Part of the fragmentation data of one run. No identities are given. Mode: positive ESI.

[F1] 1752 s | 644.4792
103.035:30
287.259:28
291.213:19
335.172:24
429.241:58
430.239:19
625.487:20
626.450:21
641.555:48
642.501:100

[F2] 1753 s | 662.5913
98.091:3
380.330:51
381.336:14
382.338:4
523.475:23
524.478:7
662.582:100

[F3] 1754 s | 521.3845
283.171:19
309.178:16
329.308:23
353.203:30
415.256:17
459.302:21
485.309:15
503.321:17
518.443:15
519.446:100

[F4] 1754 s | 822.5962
291.246:10
305.257:7
334.187:6
423.308:45
424.303:23
613.428:25
614.427:13
615.421:13
806.585:13
822.587:100

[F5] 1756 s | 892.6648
218.746:31
269.079:31
274.168:31
285.239:28
416.356:34
420.354:34
423.304:100
436.375:37
451.170:32
639.189:36

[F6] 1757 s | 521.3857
117.092:41
133.088:48
285.276:43
309.186:62
329.292:67
353.225:38
371.231:44
415.255:37
503.299:65
519.441:100

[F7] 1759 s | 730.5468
103.039:11
423.328:4
463.360:4
517.290:35
518.296:11
591.545:4
713.526:4
714.533:4
728.548:4
730.546:100

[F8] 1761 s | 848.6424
109.093:36
397.272:36
423.303:44
424.339:40
450.338:35
635.387:78
636.410:39
637.370:35
832.587:78
848.634:100

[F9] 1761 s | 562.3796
91.045:29
163.072:19
281.284:46
282.279:56
542.467:19
543.421:24
559.392:20
560.365:27
560.483:36
562.377:100

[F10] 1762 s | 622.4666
105.065:62
115.078:47
291.206:71
349.252:53
355.274:47
407.309:100
619.474:56
620.376:63
620.496:74
620.675:57

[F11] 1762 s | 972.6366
134.077:30
163.073:39
281.947:33
291.236:100
292.240:53
369.069:30
423.314:63
464.189:42
695.166:33
938.301:36

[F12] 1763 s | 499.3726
105.063:48
133.093:53
261.223:84
283.175:50
291.229:96
292.238:54
305.242:100
349.272:90
483.359:60
484.368:41

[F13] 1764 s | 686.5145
103.037:16
279.165:6
367.334:11
383.242:5
427.254:7
429.234:7
473.257:100
474.271:26
669.505:7
684.537:6

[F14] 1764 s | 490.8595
91.048:64
101.067:50
107.077:73
299.253:68
337.237:60
357.146:100
433.137:66
437.263:53
455.330:64
488.366:54

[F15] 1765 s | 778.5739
291.236:7
335.260:8
443.253:7
569.409:16
570.401:9
627.439:8
628.451:5
761.528:14
762.552:7
778.568:100

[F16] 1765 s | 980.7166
285.286:12
425.343:9
489.354:30
490.379:14
868.542:9
937.565:9
963.632:11
964.711:17
965.658:8
980.721:100

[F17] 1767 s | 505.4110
99.047:16
107.090:11
109.091:13
295.243:13
337.250:55
355.263:65
399.288:100
455.353:87
473.355:30
487.339:12

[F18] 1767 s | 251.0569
95.046:100
96.057:68
102.045:11
105.072:76
133.097:18
150.066:28
151.059:38
153.068:47
181.062:32
233.038:40

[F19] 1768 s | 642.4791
103.034:15
383.243:7
411.225:6
429.232:100
430.239:24
639.582:4
640.562:10
642.484:84

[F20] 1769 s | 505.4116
313.218:4
319.237:7
337.249:53
355.263:68
399.289:100
455.351:17
473.361:36

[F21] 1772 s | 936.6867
369.391:38
447.352:29
449.319:45
450.286:34
513.359:100
514.345:56
515.388:28
551.308:27
578.563:27
921.672:34

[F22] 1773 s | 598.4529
103.036:21
106.083:9
279.136:5
283.172:6
327.199:5
339.199:12
385.206:100
386.209:25
387.202:7
598.456:36

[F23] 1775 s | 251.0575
95.042:100
98.979:54
105.026:28
115.087:28
115.956:29
126.046:21
139.047:34
152.067:35
153.055:24
170.065:20

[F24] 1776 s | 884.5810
163.074:100
291.242:68
292.229:88
495.419:55
496.514:58
497.479:73
513.348:60
724.654:74
725.624:77
869.590:60

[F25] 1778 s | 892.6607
133.083:100
300.088:37
415.251:35
423.318:42
504.325:55
505.287:43
505.409:53
876.643:66
877.631:67
881.767:35

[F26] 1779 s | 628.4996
101.055:11
355.210:7
415.256:100
416.255:22
455.342:11
610.565:10
611.451:7
615.450:6
626.560:16
628.507:48

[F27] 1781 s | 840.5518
91.049:5
117.087:3
119.086:4
163.092:5
291.232:3
292.226:4
297.285:3
423.306:3
451.393:4
840.547:100

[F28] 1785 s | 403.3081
99.042:36
111.002:72
277.220:100
295.225:73
296.240:46
299.260:34
347.192:36
365.301:29
366.453:28
370.166:28

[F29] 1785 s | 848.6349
107.079:9
273.090:7
285.284:10
329.314:11
373.185:10
831.590:20
832.606:37
833.604:20
834.608:7
848.630:100

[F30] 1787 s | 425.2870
355.260:1
423.304:15
425.287:100

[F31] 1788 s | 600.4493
117.083:89
291.215:100
311.184:83
349.261:91
407.290:87
451.337:77
465.349:61
567.415:61
585.432:97
598.500:62

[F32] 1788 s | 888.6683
115.067:29
287.095:27
326.685:29
393.728:27
499.414:28
501.390:100
523.189:25
565.431:37
648.409:31
851.594:25

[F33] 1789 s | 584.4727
291.229:12
311.188:5
327.195:7
371.228:100
372.229:23
373.224:6
566.412:13
566.535:6
567.428:8
584.474:25

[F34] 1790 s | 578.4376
115.080:28
117.091:45
291.211:100
349.264:61
350.264:32
407.309:77
465.344:41
492.363:49
576.345:36
576.556:55

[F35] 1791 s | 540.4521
133.084:5
283.173:6
327.201:100
328.205:16
537.580:4
538.590:39

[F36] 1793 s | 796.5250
91.047:4
163.079:9
251.047:12
291.228:3
355.263:16
391.204:47
392.202:10
765.561:3
783.574:4
796.519:100

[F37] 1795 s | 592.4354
105.067:39
291.228:75
309.309:66
312.188:41
391.230:64
575.432:37
589.436:76
590.400:74
590.582:69
592.439:100

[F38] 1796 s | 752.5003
91.050:3
119.082:1
121.061:2
163.075:3
291.229:3
295.155:2
335.261:1
735.482:2
750.513:2
752.493:100

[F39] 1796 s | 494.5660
101.067:1
102.068:1
102.125:3
106.082:2
270.309:4
283.176:16
284.185:1
479.384:1
492.538:2
494.562:100

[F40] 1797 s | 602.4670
117.093:19
291.231:19
305.245:54
311.182:100
345.280:19
349.262:20
411.303:21
451.338:38
585.435:47
586.439:23

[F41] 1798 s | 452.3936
133.084:8
273.028:37
274.026:6
301.273:36
302.269:6
359.331:13
413.181:100
414.184:12
435.367:22
450.384:10

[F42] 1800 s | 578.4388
117.090:96
291.217:67
349.256:100
367.265:27
407.300:70
408.302:20
465.334:57
523.385:26
531.420:25
576.510:18

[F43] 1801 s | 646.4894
291.232:40
311.185:85
312.192:17
331.260:31
355.213:20
437.324:64
495.369:34
629.459:67
630.470:28
646.485:100

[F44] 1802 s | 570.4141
120.035:29
269.254:25
371.228:100
387.326:70
415.319:100
433.321:28
435.317:28
534.360:39
567.617:53
568.608:32

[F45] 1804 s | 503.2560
105.063:16
121.066:14
291.230:100
292.239:67
304.260:12
305.249:15
378.218:20
439.321:17
467.340:13
501.379:76

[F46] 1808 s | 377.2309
100.072:21
119.076:5
156.142:100
300.234:6
316.281:5
318.258:6
329.093:5
361.300:8
375.244:13
377.226:21

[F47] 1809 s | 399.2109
95.079:1
98.094:1
277.213:2
295.226:7
311.296:2
365.310:3
381.310:1
382.269:2
397.350:1
399.210:100

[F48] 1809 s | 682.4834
133.082:46
274.185:53
299.291:93
344.326:63
418.305:47
429.091:47
664.428:55
679.393:83
679.590:55
680.451:100

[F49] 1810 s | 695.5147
117.091:28
291.207:50
295.215:20
307.259:32
309.281:25
551.505:67
552.505:67
553.494:28
692.500:21
693.463:100

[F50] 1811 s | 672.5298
133.085:5
285.272:10
309.185:4
329.302:11
353.223:4
459.279:11
655.499:60
656.501:26
657.506:7
672.525:100

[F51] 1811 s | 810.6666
289.238:73
290.236:22
311.293:100
312.295:30
361.300:56
423.310:74
433.344:37
434.347:36
794.636:58
795.619:21

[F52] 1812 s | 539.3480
283.168:4
309.189:4
327.202:52
328.206:7
522.490:16
523.439:9
536.417:3
536.567:11
537.573:9
539.348:100

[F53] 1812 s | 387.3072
93.032:52
101.052:61
105.072:100
283.155:43
308.264:57
310.278:54
333.347:85
341.188:82
371.245:70
372.221:61

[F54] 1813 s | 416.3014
125.085:14
277.213:73
278.226:14
281.218:13
295.227:100
296.233:25
361.306:25
365.306:63
397.318:15
414.322:23

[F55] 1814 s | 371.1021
95.079:15
106.084:51
283.262:17
311.296:17
317.262:15
324.322:20
335.281:20
355.071:20
369.316:80
369.410:100

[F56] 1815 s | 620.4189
163.071:5
291.224:8
335.249:7
355.260:8
465.368:7
553.421:10
571.423:14
603.406:7
618.546:7
620.415:100

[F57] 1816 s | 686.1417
291.221:52
301.282:84
353.226:53
411.255:100
481.339:77
496.381:74
539.387:60
669.493:64
673.509:63
684.527:68

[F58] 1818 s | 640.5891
255.227:4
283.262:53
284.260:9
309.275:10
311.291:11
343.320:3
455.357:3
473.362:3
638.569:3
640.582:100

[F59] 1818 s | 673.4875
117.087:22
291.211:26
349.247:22
380.329:100
407.304:32
459.275:37
460.280:24
465.350:20
655.494:97
656.509:37

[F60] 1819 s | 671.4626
117.085:28
133.081:22
291.214:19
349.262:30
407.302:20
459.280:41
460.277:20
655.505:85
656.501:39
669.399:100

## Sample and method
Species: Bacillus velezensis
MS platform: micrOTOF-Q II
Preparation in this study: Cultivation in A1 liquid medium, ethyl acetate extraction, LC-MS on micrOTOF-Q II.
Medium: A1 liquid medium
Extract: ethyl acetate
Material: culture extract
Title: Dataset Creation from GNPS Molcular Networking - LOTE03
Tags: Marine, Bacteria
